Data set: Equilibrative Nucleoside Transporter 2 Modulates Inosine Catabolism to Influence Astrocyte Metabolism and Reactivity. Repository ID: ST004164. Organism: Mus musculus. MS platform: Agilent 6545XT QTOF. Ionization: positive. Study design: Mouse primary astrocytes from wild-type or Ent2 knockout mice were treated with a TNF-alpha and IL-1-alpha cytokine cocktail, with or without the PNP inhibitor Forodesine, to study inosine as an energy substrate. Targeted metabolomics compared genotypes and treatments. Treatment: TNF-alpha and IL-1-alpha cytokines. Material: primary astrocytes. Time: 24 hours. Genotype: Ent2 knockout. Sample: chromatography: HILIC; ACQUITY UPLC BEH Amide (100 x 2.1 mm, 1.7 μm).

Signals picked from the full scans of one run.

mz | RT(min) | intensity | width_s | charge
654.331 | 0.81 | 2.1e4 | 2 | 1
695.358 | 0.81 | 1.4e4 | 2 | 1
589.325 | 0.81 | 3.0e3 | 2 | 1
637.303 | 0.81 | 2.7e3 | 2 | 1
659.285 | 0.81 | 1.9e3 | 2 | 1
59.060 | 0.82 | 6.3e3 | 2 | -
543.342 | 0.82 | 2.9e3 | 2 | -
444.379 | 0.82 | 1.9e3 | 2 | -
491.359 | 0.82 | 2.9e4 | 2 | 1
371.100 | 0.82 | 4.9e3 | 3 | 1
463.129 | 0.82 | 4.2e3 | 3 | 1
223.063 | 0.82 | 3.4e3 | 3 | 1
437.193 | 0.82 | 3.1e3 | 1 | -
554.174 | 0.82 | 2.9e3 | 3 | 1
297.082 | 0.82 | 2.7e3 | 3 | 1
531.273 | 0.82 | 2.5e3 | 3 | 1
502.315 | 0.82 | 1.9e3 | 2 | -
393.287 | 0.83 | 6.4e5 | 2 | 1
376.260 | 0.83 | 3.1e5 | 2 | 1
434.312 | 0.83 | 5.1e4 | 2 | 1
398.241 | 0.83 | 1.7e4 | 2 | 1
473.264 | 0.83 | 1.6e4 | 2 | 1
415.212 | 0.84 | 7.1e4 | 2 | 1
432.237 | 0.84 | 2.0e4 | 2 | 1
119.086 | 0.84 | 6.6e3 | 3 | 1
135.081 | 0.84 | 2.1e3 | 3 | -
135.017 | 0.85 | 5.5e3 | 18 | -
368.982 | 0.85 | 2.6e3 | 8 | -
370.979 | 0.85 | 2.5e3 | 9 | -
281.137 | 0.85 | 1.9e3 | 3 | -
288.289 | 0.86 | 2.4e3 | 4 | 1
721.926 | 0.86 | 2.0e3 | 8 | -
574.414 | 0.91 | 2.3e3 | 2 | -
516.373 | 0.92 | 1.9e3 | 2 | -
636.398 | 0.92 | 2.2e4 | 2 | 2
614.385 | 0.92 | 2.2e4 | 2 | 2
592.371 | 0.92 | 2.1e4 | 2 | 2
658.411 | 0.92 | 2.0e4 | 2 | 2
489.313 | 0.92 | 1.6e4 | 2 | 1
680.424 | 0.92 | 1.6e4 | 2 | 2
570.358 | 0.92 | 1.5e4 | 2 | 2
548.346 | 0.92 | 1.4e4 | 2 | 2
702.436 | 0.92 | 1.2e4 | 2 | 2
445.287 | 0.92 | 1.1e4 | 2 | 2
533.339 | 0.92 | 9.8e3 | 2 | 1
467.300 | 0.92 | 9.4e3 | 2 | 2
724.449 | 0.92 | 9.0e3 | 2 | 2
423.275 | 0.92 | 8.0e3 | 2 | 2
696.436 | 0.92 | 7.8e3 | 2 | 1
526.332 | 0.92 | 7.5e3 | 2 | 2
504.320 | 0.92 | 7.4e3 | 2 | 2
652.410 | 0.92 | 7.2e3 | 2 | 1
511.327 | 0.92 | 6.9e3 | 2 | 2
518.328 | 0.92 | 6.8e3 | 2 | 3
608.384 | 0.92 | 6.6e3 | 2 | 1
746.462 | 0.92 | 6.3e3 | 2 | 2
488.978 | 0.92 | 6.2e3 | 3 | -
503.653 | 0.92 | 6.1e3 | 2 | 3
564.357 | 0.92 | 6.0e3 | 2 | 1
401.262 | 0.92 | 5.4e3 | 2 | 2
520.331 | 0.92 | 5.4e3 | 2 | 1
740.462 | 0.92 | 5.3e3 | 2 | 1
533.004 | 0.92 | 4.9e3 | 2 | -
547.679 | 0.92 | 4.5e3 | 2 | 3
784.488 | 0.92 | 4.4e3 | 1 | 1
577.365 | 0.92 | 4.4e3 | 2 | 1
768.475 | 0.92 | 4.0e3 | 2 | 2
638.875 | 0.92 | 3.8e3 | 2 | 2
489.815 | 0.92 | 3.8e3 | 2 | 2
555.352 | 0.92 | 3.6e3 | 2 | -
562.354 | 0.92 | 3.3e3 | 2 | 3
459.627 | 0.92 | 3.2e3 | 2 | 3
460.293 | 0.92 | 3.2e3 | 2 | -
682.900 | 0.92 | 3.1e3 | 2 | 2
482.305 | 0.92 | 2.9e3 | 2 | 2
533.841 | 0.92 | 2.7e3 | 2 | 2
828.514 | 0.92 | 2.7e3 | 2 | 1
790.487 | 0.92 | 2.6e3 | 2 | 2
384.259 | 0.92 | 2.5e3 | 1 | -
392.748 | 0.92 | 2.5e3 | 2 | 2
379.248 | 0.92 | 2.4e3 | 2 | 2
428.284 | 0.92 | 2.4e3 | 1 | -
577.030 | 0.92 | 2.3e3 | 2 | 1
273.167 | 0.92 | 2.3e3 | 2 | -
414.762 | 0.92 | 2.3e3 | 2 | -
370.735 | 0.92 | 2.2e3 | 2 | 2
469.778 | 0.92 | 2.1e3 | 2 | 2
491.791 | 0.92 | 2.0e3 | 2 | 2
726.927 | 0.92 | 2.0e3 | 2 | 2
489.646 | 0.92 | 2.0e3 | 2 | -
606.378 | 0.92 | 1.9e3 | 2 | -
474.302 | 0.93 | 5.1e3 | 3 | 3
432.279 | 0.93 | 4.7e3 | 2 | 1
476.304 | 0.93 | 4.5e3 | 2 | 1
388.254 | 0.93 | 4.0e3 | 3 | 1
616.862 | 0.93 | 3.6e3 | 2 | 2
594.848 | 0.93 | 3.5e3 | 2 | 2
660.887 | 0.93 | 3.3e3 | 2 | 2
572.835 | 0.93 | 2.7e3 | 2 | 2
704.913 | 0.93 | 2.7e3 | 2 | 2
550.822 | 0.93 | 2.6e3 | 2 | 2
447.765 | 0.93 | 2.0e3 | 2 | 2
215.125 | 0.94 | 3.2e3 | 6 | -
344.227 | 0.94 | 2.1e3 | 9 | 1
98.975 | 0.95 | 6.1e3 | 4 | -
82.998 | 0.95 | 2.7e3 | 4 | -
124.024 | 0.95 | 2.5e3 | 4 | -
224.128 | 0.97 | 5.5e3 | 13 | -
157.083 | 0.97 | 4.9e3 | 5 | 1
261.130 | 1.01 | 2.1e3 | 9 | -
118.086 | 1.03 | 2.5e3 | 16 | -
181.026 | 1.11 | 3.8e3 | 11 | -
283.174 | 1.12 | 3.0e3 | 13 | 1
312.977 | 1.12 | 9.1e4 | 3 | 1
344.019 | 1.12 | 1.5e4 | 3 | 1
239.148 | 1.12 | 5.2e3 | 3 | 1
195.123 | 1.12 | 5.2e3 | 4 | 1
314.989 | 1.12 | 3.5e3 | 4 | -
217.104 | 1.12 | 2.7e3 | 11 | -
227.176 | 1.12 | 2.3e3 | 3 | 1
187.053 | 1.12 | 2.2e3 | 4 | -
298.096 | 1.13 | 7.5e3 | 3 | 1
136.062 | 1.13 | 2.4e3 | 3 | -
157.096 | 1.13 | 2.1e3 | 4 | -
97.065 | 1.22 | 2.0e3 | 8 | -
157.083 | 1.24 | 2.8e4 | 4 | 1
121.089 | 1.25 | 3.4e3 | 4 | -
387.101 | 1.25 | 1.8e3 | 4 | 1
199.984 | 1.26 | 4.4e5 | 6 | 1
122.097 | 1.26 | 3.0e5 | 5 | 1
174.004 | 1.26 | 5.5e4 | 6 | 1
253.008 | 1.26 | 4.0e4 | 4 | 1
136.112 | 1.26 | 3.5e4 | 5 | 1
142.962 | 1.26 | 3.1e4 | 6 | 1
116.016 | 1.26 | 2.0e4 | 6 | -
116.983 | 1.26 | 1.0e4 | 6 | 1
84.974 | 1.26 | 5.3e3 | 6 | -
108.080 | 1.26 | 3.3e3 | 4 | -
114.967 | 1.26 | 2.9e3 | 5 | -
231.027 | 1.26 | 1.2e6 | 6 | 1
156.139 | 1.26 | 1.1e5 | 5 | 1
192.160 | 1.26 | 4.6e4 | 5 | 1
142.122 | 1.26 | 2.2e4 | 4 | 1
116.107 | 1.26 | 2.0e4 | 5 | 1
58.065 | 1.26 | 8.4e3 | 5 | -
150.128 | 1.26 | 8.4e3 | 5 | -
386.156 | 1.26 | 3.6e3 | 4 | 1
164.144 | 1.26 | 3.1e3 | 5 | -
268.981 | 1.26 | 3.0e3 | 4 | -
124.086 | 1.26 | 2.3e3 | 5 | -
180.175 | 1.26 | 2.1e3 | 5 | -
70.029 | 1.27 | 2.1e3 | 4 | -
138.091 | 1.28 | 2.5e4 | 2 | -
96.068 | 1.28 | 2.6e3 | 4 | -
100.075 | 1.28 | 1.9e3 | 5 | -
119.086 | 1.28 | 1.9e3 | 3 | -
111.091 | 1.29 | 1.2e4 | 2 | -
241.203 | 1.29 | 5.4e3 | 2 | 2
228.116 | 1.29 | 5.1e3 | 2 | 1
130.086 | 1.29 | 3.3e3 | 2 | -
418.246 | 1.29 | 2.5e3 | 2 | -
196.169 | 1.29 | 2.5e3 | 2 | -
139.123 | 1.29 | 2.2e3 | 3 | -
244.263 | 1.29 | 2.2e3 | 2 | -
462.272 | 1.29 | 2.2e3 | 2 | -
134.083 | 1.29 | 1.8e3 | 2 | -
312.978 | 1.30 | 9.7e5 | 2 | 1
344.020 | 1.30 | 4.4e5 | 2 | 1
366.001 | 1.30 | 1.1e5 | 2 | 1
239.149 | 1.30 | 1.0e5 | 2 | 1
195.123 | 1.30 | 8.6e4 | 2 | -
388.254 | 1.30 | 7.6e4 | 2 | 1
283.175 | 1.30 | 7.3e4 | 2 | 1
696.438 | 1.30 | 7.2e4 | 2 | 1
432.280 | 1.30 | 6.8e4 | 2 | 1
652.411 | 1.30 | 6.5e4 | 2 | 1
344.228 | 1.30 | 6.2e4 | 2 | 1
740.464 | 1.30 | 6.1e4 | 2 | 1
564.359 | 1.30 | 5.9e4 | 2 | 1
608.385 | 1.30 | 5.8e4 | 2 | 1
784.490 | 1.30 | 5.7e4 | 2 | 1
476.307 | 1.30 | 5.7e4 | 2 | 1
520.333 | 1.30 | 5.5e4 | 2 | 1
157.097 | 1.30 | 5.0e4 | 2 | 1
89.060 | 1.30 | 3.9e4 | 2 | 1
828.515 | 1.30 | 3.3e4 | 2 | 1
227.175 | 1.30 | 3.2e4 | 2 | 1
123.055 | 1.30 | 3.0e4 | 2 | 1
327.201 | 1.30 | 2.9e4 | 2 | 1
217.104 | 1.30 | 2.4e4 | 2 | 1
489.314 | 1.30 | 2.1e4 | 2 | 2
467.301 | 1.30 | 2.1e4 | 2 | 2
872.541 | 1.30 | 2.0e4 | 2 | 1
300.201 | 1.30 | 2.0e4 | 2 | 1
187.053 | 1.30 | 2.0e4 | 2 | -
445.288 | 1.30 | 1.9e4 | 2 | 2
133.086 | 1.30 | 1.9e4 | 2 | -
511.327 | 1.30 | 1.8e4 | 2 | 2
423.275 | 1.30 | 1.6e4 | 2 | 2
402.072 | 1.30 | 1.5e4 | 2 | 1
